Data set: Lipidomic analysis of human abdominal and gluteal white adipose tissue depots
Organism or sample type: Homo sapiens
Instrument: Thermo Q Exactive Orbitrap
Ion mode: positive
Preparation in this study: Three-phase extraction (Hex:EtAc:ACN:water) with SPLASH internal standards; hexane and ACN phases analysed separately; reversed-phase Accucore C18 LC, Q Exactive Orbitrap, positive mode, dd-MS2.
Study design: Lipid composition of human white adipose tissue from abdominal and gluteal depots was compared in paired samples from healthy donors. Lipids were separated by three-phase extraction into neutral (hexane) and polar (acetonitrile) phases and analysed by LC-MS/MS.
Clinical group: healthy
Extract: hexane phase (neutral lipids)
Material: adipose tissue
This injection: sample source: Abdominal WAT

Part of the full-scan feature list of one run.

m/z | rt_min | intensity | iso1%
258.2797 | 1.03 | 1.8e5 | -
295.1911 | 1.03 | 1.8e5 | -
337.2007 | 1.03 | 1.8e5 | -
548.3476 | 1.03 | 1.8e5 | -
328.2126 | 1.03 | 1.7e5 | -
336.3114 | 1.03 | 1.7e5 | -
504.3211 | 1.03 | 1.7e5 | -
491.1131 | 1.03 | 1.4e5 | -
332.2801 | 1.03 | 1.4e5 | -
255.1961 | 1.03 | 1.4e5 | -
592.3741 | 1.03 | 1.3e5 | -
267.1596 | 1.03 | 1.2e5 | -
513.3415 | 1.03 | 1.2e5 | -
323.1858 | 1.03 | 1.1e5 | -
600.4687 | 1.03 | 1.1e5 | -
358.2957 | 1.03 | 1.1e5 | -
302.2332 | 1.03 | 1.1e5 | -
358.2595 | 1.03 | 1.0e5 | -
316.2853 | 1.03 | 9.9e4 | -
362.2906 | 1.03 | 8.8e4 | -
358.2234 | 1.03 | 8.7e4 | -
363.3111 | 1.03 | 8.7e4 | -
279.1960 | 1.03 | 8.7e4 | -
281.2116 | 1.03 | 8.0e4 | -
332.2073 | 1.03 | 7.2e4 | -
309.1688 | 1.03 | 6.3e4 | -
342.2642 | 1.03 | 5.0e4 | -
284.3318 | 1.08 | 1.0e6 | 22
375.3225 | 1.08 | 4.6e5 | 20
326.1968 | 1.08 | 4.5e5 | -
354.2283 | 1.08 | 3.6e5 | -
330.3373 | 1.08 | 3.4e5 | 23
392.2653 | 1.08 | 1.9e5 | -
429.1224 | 1.08 | 1.2e5 | -
318.1917 | 1.08 | 9.9e4 | -
513.4204 | 1.08 | 7.4e4 | -
360.2387 | 1.08 | 6.2e4 | -
356.3895 | 1.08 | 6.0e4 | -
318.2280 | 1.08 | 5.5e4 | -
374.2548 | 1.08 | 4.4e4 | -
376.2706 | 1.12 | 8.9e4 | -
298.2020 | 1.17 | 7.2e5 | -
310.2021 | 1.17 | 4.5e5 | -
326.2333 | 1.17 | 2.0e5 | -
338.2332 | 1.17 | 1.8e5 | -
269.1754 | 1.17 | 1.3e5 | -
297.1700 | 1.17 | 1.0e5 | -
274.2020 | 1.17 | 9.5e4 | -
302.1969 | 1.17 | 6.7e4 | -
353.1949 | 1.17 | 6.2e4 | -
342.2282 | 1.21 | 2.9e5 | -
293.1754 | 1.21 | 1.9e5 | -
425.3169 | 1.21 | 1.6e5 | 33
370.2594 | 1.21 | 1.0e5 | -
372.2390 | 1.21 | 9.0e4 | -
314.2331 | 1.21 | 8.7e4 | -
319.8802 | 1.21 | 4.7e4 | -
307.2484 | 1.21 | 4.6e4 | -
725.6136 | 1.21 | 3.7e4 | -
268.8650 | 1.26 | 6.0e4 | -
336.8523 | 1.26 | 5.6e4 | -
334.8775 | 1.26 | 3.8e4 | -
283.1911 | 1.30 | 4.7e5 | 15
290.2697 | 1.30 | 3.0e5 | -
325.2016 | 1.30 | 2.3e5 | -
300.2175 | 1.30 | 1.9e5 | -
343.2486 | 1.30 | 5.1e4 | -
668.5472 | 1.30 | 3.5e4 | -
323.2222 | 1.34 | 3.6e5 | -
253.1804 | 1.34 | 1.8e5 | -
368.2803 | 1.34 | 1.4e5 | -
299.1761 | 1.34 | 9.4e4 | -
284.8502 | 1.34 | 9.3e4 | -
646.3816 | 1.34 | 4.5e4 | -
325.1626 | 1.39 | 1.6e6 | -
348.2386 | 1.39 | 1.2e6 | -
341.1367 | 1.39 | 5.7e5 | -
356.2439 | 1.39 | 3.2e5 | -
316.1547 | 1.39 | 7.7e4 | -
286.9491 | 1.39 | 5.5e4 | -
275.2010 | 1.39 | 4.7e4 | -
404.8398 | 1.39 | 3.4e4 | -
309.2066 | 1.43 | 4.4e5 | 19
712.6092 | 1.43 | 6.0e4 | -
867.7851 | 1.43 | 5.4e4 | -
765.6451 | 1.43 | 5.0e4 | -
598.5066 | 1.43 | 4.5e4 | -
640.5166 | 1.43 | 4.3e4 | -
337.2377 | 1.48 | 4.7e5 | -
281.1752 | 1.48 | 4.2e5 | -
527.3678 | 1.48 | 1.3e5 | 36
384.2751 | 1.48 | 1.2e5 | -
418.8808 | 1.48 | 1.1e5 | -
291.1958 | 1.48 | 9.8e4 | -
408.8518 | 1.48 | 8.3e4 | -
586.5422 | 1.48 | 7.9e4 | -
368.8230 | 1.48 | 7.4e4 | -
295.8840 | 1.48 | 6.4e4 | -
861.5993 | 1.48 | 6.3e4 | -
385.8129 | 1.48 | 6.0e4 | -
